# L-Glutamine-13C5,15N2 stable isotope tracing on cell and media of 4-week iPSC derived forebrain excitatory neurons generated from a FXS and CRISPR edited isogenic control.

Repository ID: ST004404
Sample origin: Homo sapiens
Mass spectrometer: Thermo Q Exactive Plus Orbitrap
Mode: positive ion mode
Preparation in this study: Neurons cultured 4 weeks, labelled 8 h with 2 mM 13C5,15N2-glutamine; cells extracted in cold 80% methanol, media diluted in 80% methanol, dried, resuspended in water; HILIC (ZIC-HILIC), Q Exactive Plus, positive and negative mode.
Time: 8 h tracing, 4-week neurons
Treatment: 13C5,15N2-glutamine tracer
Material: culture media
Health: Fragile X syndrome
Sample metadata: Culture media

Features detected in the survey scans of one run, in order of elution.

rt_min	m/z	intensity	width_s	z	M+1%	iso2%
7.03	162.106	6.0e5	13	-	-	-
7.03	148.097	3.5e5	79	-	-	-
7.03	405.199	1.3e5	13	-	-	-
7.03	162.135	1.2e5	11	-	-	-
7.03	244.079	9.5e4	7	-	-	-
7.03	186.160	9.5e4	43	-	-	-
7.03	164.930	8.4e4	34	-	-	-
7.03	201.160	8.0e4	23	-	-	-
7.03	115.070	6.5e4	34	-	-	-
7.03	159.100	5.9e4	17	-	-	-
7.03	286.238	5.8e4	6	-	-	-
7.03	133.080	5.2e4	16	-	-	-
7.03	200.165	5.0e4	23	-	-	-
7.03	429.279	4.9e4	13	-	-	-
7.05	203.053	5.2e5	11	-	-	-
7.05	162.121	3.9e5	17	-	-	-
7.05	150.128	3.5e5	22	-	-	-
7.05	162.123	2.5e5	11	-	-	-
7.05	165.051	1.3e5	13	-	-	-
7.05	708.511	1.0e5	90	-	-	-
7.05	160.133	9.5e4	10	-	-	-
7.05	183.161	9.4e4	69	-	-	-
7.05	181.008	9.3e4	7	-	-	-
7.05	181.134	8.8e4	27	-	-	-
7.08	173.092	5.9e5	14	-	-	-
7.08	151.098	2.2e5	19	-	-	-
7.08	158.165	1.7e5	66	-	-	-
7.08	125.038	1.5e5	32	-	-	-
7.10	116.107	2.3e5	59	-	-	-
7.10	372.319	1.6e5	119	-	-	-
7.10	228.232	1.6e5	107	-	-	-
7.10	179.154	1.4e5	24	-	-	-
7.10	274.187	1.3e5	17	-	-	-
7.10	292.036	7.3e4	11	-	-	-
7.13	136.087	3.8e5	20	-	-	-
7.13	284.197	2.8e5	11	-	-	-
7.13	339.264	1.3e5	40	-	-	-
7.13	96.922	8.5e4	23	-	-	-
7.13	186.113	6.1e4	29	-	-	-
7.13	133.076	5.7e4	20	-	-	-
7.13	560.470	5.4e4	10	-	-	-
7.13	182.118	5.1e4	22	-	-	-
7.13	205.086	4.5e4	10	-	-	-
7.15	88.113	6.5e5	19	-	-	-
7.15	428.275	1.7e5	14	-	-	-
7.15	155.107	7.9e4	17	-	-	-
7.15	267.976	7.7e4	10	-	-	-
7.15	810.132	7.7e4	13	-	-	-
7.15	205.108	5.9e4	14	-	-	-
7.15	206.067	5.2e4	6	-	-	-
7.17	210.017	6.9e5	10	-	-	-
7.17	267.174	5.5e5	72	1	16	-
7.17	385.129	3.8e5	10	-	-	-
7.17	247.129	1.8e5	17	-	-	-
7.17	325.052	1.2e5	10	-	-	-
7.17	166.046	1.1e5	13	-	-	-
7.17	220.133	1.1e5	100	-	-	-
7.17	141.077	6.6e4	17	-	-	-
7.17	195.088	6.1e4	17	-	-	-
7.17	166.123	5.9e4	17	-	-	-
7.17	251.140	5.2e4	10	-	-	-
7.20	276.196	9.9e5	100	1	19	-
7.20	204.009	3.0e5	9	-	-	-
7.20	116.144	1.7e5	107	-	-	-
7.20	277.089	1.6e5	9	-	-	-
7.20	225.991	1.4e5	11	-	-	-
7.20	406.132	1.2e5	10	-	-	-
7.20	124.059	1.1e5	97	-	-	-
7.20	124.898	8.1e4	16	-	-	-
7.20	197.129	7.7e4	29	-	-	-
7.20	204.098	7.4e4	10	-	-	-
7.20	171.070	7.0e4	7	-	-	-
7.20	286.310	6.6e4	66	-	-	-
7.20	592.299	5.7e4	16	-	-	-
7.20	179.126	5.5e4	23	-	-	-
7.20	398.232	5.2e4	11	-	-	-
7.22	167.154	7.1e5	20	1	14	-
7.22	102.055	4.7e5	13	-	-	-
7.22	74.024	4.3e5	10	-	-	-
7.22	75.027	3.0e5	9	-	-	-
7.22	167.050	2.3e5	7	-	-	-
7.22	97.040	2.0e5	13	-	-	-
7.22	212.104	1.8e5	22	-	-	-
7.22	212.106	1.8e5	24	-	-	-
7.22	147.022	1.5e5	11	-	-	-
7.22	291.021	1.4e5	10	-	-	-
7.22	203.103	1.3e5	14	-	-	-
7.22	115.051	1.3e5	99	-	-	-
7.22	82.945	1.2e5	34	-	-	-
7.22	175.108	8.9e4	22	-	-	-
7.22	148.043	7.8e4	23	-	-	-
7.22	212.080	6.4e4	14	-	-	-
7.22	161.165	5.1e4	20	-	-	-
7.22	200.237	4.6e4	20	-	-	-
7.22	165.102	4.6e4	23	-	-	-
7.25	269.040	3.1e5	10	-	-	-
7.25	277.083	2.3e5	10	-	-	-
7.25	167.053	1.3e5	9	-	-	-
7.25	173.165	1.0e5	20	-	-	-
7.25	429.208	9.0e4	10	-	-	-
7.25	299.065	7.6e4	6	-	-	-
7.25	313.176	7.2e4	22	-	-	-
7.25	181.061	6.9e4	7	-	-	-
7.27	143.045	4.2e5	10	-	-	-
7.27	127.050	3.5e5	11	-	-	-
7.27	300.165	2.1e5	10	-	-	-
7.27	309.042	1.6e5	13	-	-	-
7.27	98.985	1.5e5	9	-	-	-
7.27	292.115	1.2e5	10	-	-	-
7.27	332.118	1.1e5	10	-	-	-
7.27	235.092	7.3e4	9	-	-	-
7.27	212.074	5.9e4	17	-	-	-
7.27	212.116	5.6e4	13	-	-	-
7.27	150.091	5.2e4	27	-	-	-
7.27	174.113	5.0e4	11	-	-	-
7.29	276.144	3.6e5	11	-	-	-
7.29	328.106	2.4e5	10	-	-	-
7.29	240.110	1.4e5	16	-	-	-
7.29	222.098	1.2e5	14	-	-	-
7.29	173.021	1.2e5	7	-	-	-
7.29	384.150	1.1e5	11	-	-	-
7.29	215.094	9.8e4	29	-	-	-
7.29	200.008	9.6e4	23	-	-	-
7.29	219.098	9.2e4	9	-	-	-
7.29	140.011	9.1e4	13	-	-	-
7.32	418.209	1.3e5	9	-	-	-
7.32	294.118	7.9e4	9	-	-	-
7.32	254.069	5.8e4	7	-	-	-
7.32	195.113	4.8e4	17	-	-	-
7.34	304.086	3.8e5	11	-	-	-
7.34	287.060	2.5e5	13	-	-	-
7.34	111.044	1.8e5	16	-	-	-
7.34	138.055	1.4e5	34	-	-	-
7.34	303.090	1.0e5	11	-	-	-
7.34	382.064	8.1e4	10	-	-	-
7.34	286.064	7.8e4	10	-	-	-
7.34	212.081	7.6e4	14	-	-	-
7.34	310.096	6.4e4	10	-	-	-
7.34	366.139	5.1e4	10	-	-	-
7.37	262.128	5.1e5	13	1	22	17
7.37	183.086	4.1e5	13	-	-	-
7.37	147.065	1.9e5	10	-	-	-
7.37	174.128	1.9e5	122	-	-	-
7.37	83.050	1.8e5	14	-	-	-
7.37	373.151	1.7e5	9	1	33	-
7.37	122.097	9.5e4	42	-	-	-
7.37	81.034	8.7e4	14	-	-	-
7.37	99.045	8.5e4	16	-	-	-
7.37	172.043	6.0e4	7	-	-	-
7.37	192.087	5.6e4	9	-	-	-
7.37	390.177	5.3e4	7	-	-	-
7.37	178.074	4.6e4	13	-	-	-
7.39	129.055	2.9e5	16	-	-	-
7.39	165.076	2.5e5	12	-	-	-
7.39	266.142	1.1e5	9	-	-	-
7.39	230.186	1.0e5	12	-	-	-
7.39	194.010	9.2e4	23	-	-	-
7.39	142.061	4.7e4	9	-	-	-
7.41	264.108	5.1e5	19	1	11	-
7.41	284.134	2.4e5	20	-	-	-
7.41	251.039	5.9e4	11	-	-	-
7.41	236.150	5.2e4	17	-	-	-
7.41	663.453	5.2e4	11	-	-	-
7.41	152.983	3.8e4	7	-	-	-
7.46	603.066	1.2e5	9	-	-	-
7.46	79.007	1.1e5	9	-	-	-
7.46	656.069	9.9e4	13	-	-	-
7.46	341.045	7.1e4	7	-	-	-
7.49	448.051	9.7e5	12	-	-	-
7.49	336.053	9.5e5	12	-	-	-
7.49	497.060	8.6e5	12	-	-	-
7.49	177.044	8.5e5	12	-	-	-
7.49	179.041	8.3e5	12	-	-	-
7.49	285.047	7.7e5	12	-	-	-
7.49	342.044	6.7e5	12	-	-	-
7.49	391.053	6.2e5	12	-	-	-
7.49	393.050	6.1e5	12	-	-	-
7.49	287.044	5.6e5	12	-	-	-
7.49	442.060	4.7e5	13	-	-	-
7.49	495.063	3.5e5	12	-	-	-
7.49	395.048	3.1e5	12	-	-	-
7.49	707.076	2.8e5	12	-	-	-
7.49	181.038	2.8e5	12	-	-	-
7.49	201.160	2.2e5	11	-	-	-
7.49	721.055	2.1e5	12	-	-	-
7.49	605.063	2.0e5	9	-	-	-
7.49	554.057	1.8e5	10	1	36	58
7.49	660.063	1.8e5	12	-	-	-
7.49	553.058	1.7e5	9	-	-	-
7.49	658.067	1.7e5	10	-	-	-
7.49	662.060	1.4e5	12	-	-	-
7.49	505.048	1.4e5	13	-	-	-
7.49	79.229	1.4e5	12	-	-	-
7.49	232.043	1.2e5	9	-	-	-
7.49	550.063	1.2e5	9	-	-	-
7.49	79.451	1.1e5	9	-	-	-
7.49	609.057	1.1e5	12	-	-	-
7.49	397.045	1.1e5	12	-	-	-
7.49	339.048	1.1e5	12	-	-	-
7.49	551.062	9.4e4	7	-	-	-
7.49	103.123	9.4e4	14	-	-	-
7.49	230.046	9.1e4	10	-	-	-
7.49	445.054	7.2e4	10	-	-	-
7.49	79.673	6.1e4	9	-	-	-
7.49	78.785	5.7e4	6	-	-	-
7.49	611.054	5.4e4	9	-	-	-
7.49	94.046	4.7e4	9	-	-	-
7.51	503.051	5.0e5	12	-	-	-
7.51	283.050	4.8e5	13	-	-	-
7.51	450.048	3.6e5	12	-	-	-
7.51	389.056	2.6e5	10	-	-	-
7.51	552.060	2.3e5	12	-	-	-
7.51	607.060	1.9e5	12	-	-	-
7.51	289.041	1.8e5	12	-	-	-
7.51	344.041	1.6e5	10	-	-	-
7.51	401.159	1.1e5	20	-	-	-
7.51	196.007	7.9e4	22	-	-	-
7.51	76.040	7.8e4	14	-	-	-
7.51	664.058	6.9e4	10	-	-	-
7.51	447.051	6.4e4	7	-	-	-
7.51	388.162	6.3e4	9	-	-	-
7.51	723.052	6.0e4	6	-	-	-
7.51	234.040	5.9e4	6	-	-	-
7.51	874.072	5.8e4	9	-	-	-
7.51	257.150	5.5e4	7	-	-	-
7.53	178.071	5.8e5	10	-	-	-
7.53	347.094	2.8e5	14	-	-	-
7.53	198.011	2.2e5	26	-	-	-
7.53	179.068	8.1e4	10	-	-	-
7.53	142.050	5.8e4	9	-	-	-
7.56	144.066	8.2e5	44	-	-	-
7.56	162.076	6.6e5	10	-	-	-
7.56	302.071	5.0e5	7	-	-	-
7.56	180.087	4.2e5	11	-	-	-
7.56	275.089	3.9e5	9	-	-	-
7.56	85.029	2.5e5	10	-	-	-
7.56	293.099	2.3e5	10	-	-	-
7.56	97.029	1.8e5	7	-	-	-
7.56	301.075	1.5e5	9	-	-	-
7.56	156.984	1.4e5	26	-	-	-
7.56	124.040	1.4e5	32	-	-	-
7.56	127.039	1.1e5	7	-	-	-
7.56	145.050	1.1e5	9	-	-	-
7.56	246.097	1.0e5	16	-	-	-
7.56	365.207	6.9e4	16	-	-	-
7.56	184.030	5.8e4	27	-	-	-
7.58	414.177	9.2e5	6	-	-	-
7.58	386.146	9.0e5	7	1	14	-
7.58	239.139	7.4e5	30	1	13	-
7.58	311.110	5.2e5	9	-	-	-
7.58	355.171	3.5e5	6	-	-	-
7.58	198.097	3.0e5	9	-	-	-
7.58	203.049	2.8e5	9	-	-	-
7.58	385.150	2.2e5	7	-	-	-
7.58	213.094	1.5e5	34	-	-	-
7.58	165.139	1.4e5	17	-	-	-
7.58	182.033	1.2e5	34	-	-	-
7.58	140.038	1.2e5	43	-	-	-
7.58	308.091	1.0e5	30	-	-	-
7.58	186.076	9.1e4	33	-	-	-
7.58	147.076	8.6e4	9	-	-	-
7.58	148.112	8.4e4	14	-	-	-
7.58	106.053	7.1e4	11	-	-	-
7.61	307.026	6.4e5	7	-	-	-
7.61	267.174	4.7e5	14	-	-	-
7.61	194.085	3.3e5	13	-	-	-
7.61	354.077	3.1e5	7	-	-	-
7.61	403.132	3.0e5	7	-	-	-
7.61	114.055	3.0e5	44	-	-	-
7.61	190.107	2.9e5	16	-	-	-
7.61	495.076	2.6e5	6	-	-	-
7.61	80.948	2.5e5	39	-	-	-
7.61	381.150	2.4e5	14	-	-	-
7.61	289.156	2.2e5	9	-	-	-
7.61	204.087	2.2e5	16	-	-	-
7.61	592.300	2.0e5	10	2	60	-
7.61	196.098	2.0e5	32	-	-	-
7.61	349.118	1.6e5	10	-	-	-
7.61	191.103	1.5e5	9	-	-	-
7.61	174.087	1.4e5	16	-	-	-
7.61	159.077	1.3e5	13	-	-	-
7.61	211.108	1.3e5	13	-	-	-
7.61	247.140	1.3e5	11	-	-	-
7.61	582.273	1.3e5	10	-	-	-
7.61	214.108	1.2e5	9	-	-	-
7.61	234.097	1.2e5	9	-	-	-
7.61	252.107	8.7e4	7	-	-	-
7.61	113.035	7.5e4	17	-	-	-
7.61	166.123	6.4e4	9	-	-	-
7.63	304.100	7.3e5	9	1	15	-
7.63	263.074	6.7e5	9	-	-	-
7.63	244.079	4.7e5	11	-	-	-
7.63	333.091	3.7e5	10	-	-	-
7.63	393.117	3.3e5	6	-	-	-
7.63	406.132	2.3e5	13	-	-	-
7.63	158.081	2.2e5	17	-	-	-
7.63	284.197	2.2e5	7	-	-	-
7.63	383.116	2.1e5	10	-	-	-
7.63	193.095	1.4e5	9	-	-	-
7.63	219.027	1.0e5	7	-	-	-
7.63	247.129	9.7e4	11	-	-	-
7.63	579.151	8.8e4	6	-	-	-
7.63	148.043	8.5e4	6	-	-	-
7.65	390.105	9.2e5	11	-	-	-
7.65	139.123	9.1e5	135	-	-	-
7.65	407.075	8.0e5	9	1	15	-
7.65	261.088	6.5e5	7	-	-	-
7.65	260.072	4.2e5	10	-	-	-
7.65	176.092	3.1e5	13	-	-	-
7.65	260.172	3.0e5	9	-	-	-
7.65	246.181	2.3e5	7	-	-	-
7.65	285.124	1.9e5	7	-	-	-
7.65	602.190	1.8e5	6	-	-	-
7.65	277.062	1.8e5	7	-	-	-
7.65	383.240	1.6e5	7	-	-	-
7.65	455.185	1.4e5	6	-	-	-
7.65	268.104	1.3e5	13	-	-	-
7.68	124.079	7.4e5	6	-	-	-
7.68	89.108	4.9e5	28	-	-	-
7.68	194.102	4.9e5	13	-	-	-
7.68	143.082	3.2e5	20	-	-	-
7.68	308.114	3.2e5	10	-	-	-
7.68	330.096	3.0e5	7	-	-	-
7.68	235.072	2.6e5	10	-	-	-
7.68	585.174	2.4e5	6	-	-	-
7.68	401.214	2.2e5	9	-	-	-
7.68	183.149	2.1e5	16	-	-	-
7.68	406.079	2.1e5	9	-	-	-
7.68	261.121	1.9e5	7	-	-	-
7.68	213.090	1.9e5	7	-	-	-
7.68	335.095	1.7e5	9	-	-	-
7.68	187.108	1.4e5	9	-	-	-
7.68	146.092	1.2e5	13	-	-	-
7.68	172.097	1.1e5	119	-	-	-
7.68	140.071	8.1e4	92	-	-	-
7.70	132.066	9.8e5	7	-	-	-
7.70	314.138	6.9e5	7	1	34	-
7.70	258.088	6.9e5	9	-	-	-
7.70	146.081	6.4e5	18	-	-	-
7.70	161.092	6.0e5	10	-	-	-
7.70	214.067	4.2e5	9	-	-	-
7.70	98.060	3.8e5	16	-	-	-
7.70	121.063	3.0e5	9	-	-	-
7.70	380.151	2.8e5	9	-	-	-
7.70	488.178	2.1e5	11	-	-	-
7.70	182.165	1.9e5	11	-	-	-
7.70	180.062	1.8e5	9	-	-	-
7.70	385.003	1.7e5	9	-	-	-
7.70	341.174	1.5e5	10	-	-	-
7.70	409.230	1.2e5	7	-	-	-
7.70	230.045	1.1e5	6	-	-	-
7.70	281.030	1.1e5	6	-	-	-
7.70	388.342	9.9e4	99	-	-	-
7.72	131.086	2.1e5	14	-	-	-
7.72	168.138	1.2e5	11	-	-	-
7.72	97.992	1.0e5	7	-	-	-
7.75	326.149	6.3e5	9	-	-	-
7.77	166.086	4.2e5	43	-	-	-
7.77	208.061	3.0e5	9	-	-	-
7.77	416.373	2.5e5	24	-	-	-
7.77	106.069	1.7e5	9	-	-	-
7.79	284.080	4.6e5	18	-	-	-
7.79	338.050	3.7e5	4	-	-	-
7.79	309.129	3.2e5	11	-	-	-
7.79	361.087	2.9e5	11	-	-	-
7.79	310.126	2.0e5	11	-	-	-
7.82	336.087	8.4e5	17	-	-	-
7.82	86.097	8.3e5	10	-	-	-
7.82	343.164	7.1e5	18	-	-	-
7.82	115.050	6.0e5	9	-	-	-
7.82	87.056	4.8e5	7	-	-	-
7.82	72.056	4.5e5	9	-	-	-
7.82	125.000	4.4e5	9	-	-	-
7.82	298.129	4.0e5	17	-	-	-
7.82	258.136	3.7e5	17	-	-	-
7.84	284.106	9.6e5	14	-	-	-
7.84	259.108	8.6e5	16	-	-	-
7.84	353.185	7.9e5	18	-	-	-
7.84	107.090	5.6e5	16	-	-	-
7.84	87.079	4.8e5	13	-	-	-
7.84	258.132	4.0e5	13	-	-	-
7.84	283.110	3.4e5	16	-	-	-
7.84	184.097	2.8e5	21	-	-	-
7.84	398.147	2.3e5	11	-	-	-
7.87	362.083	9.8e5	14	-	-	-
7.87	277.083	4.8e5	10	-	-	-
7.87	445.162	3.2e5	16	-	-	-
7.89	91.052	8.7e5	9	-	-	-
7.89	132.105	3.2e5	14	-	-	-
7.89	501.200	2.8e5	14	-	-	-
7.89	238.564	2.8e5	9	-	-	-
7.89	112.112	2.6e5	55	-	-	-
7.89	230.575	2.4e5	9	-	-	-
7.89	467.145	2.4e5	13	-	-	-
7.91	468.141	9.4e5	17	-	-	-
7.91	125.000	5.6e5	7	-	-	-
7.91	491.179	4.8e5	14	-	-	-
7.91	129.066	4.3e5	23	-	-	-
7.91	516.216	3.4e5	10	-	-	-
7.91	94.062	3.3e5	10	-	-	-
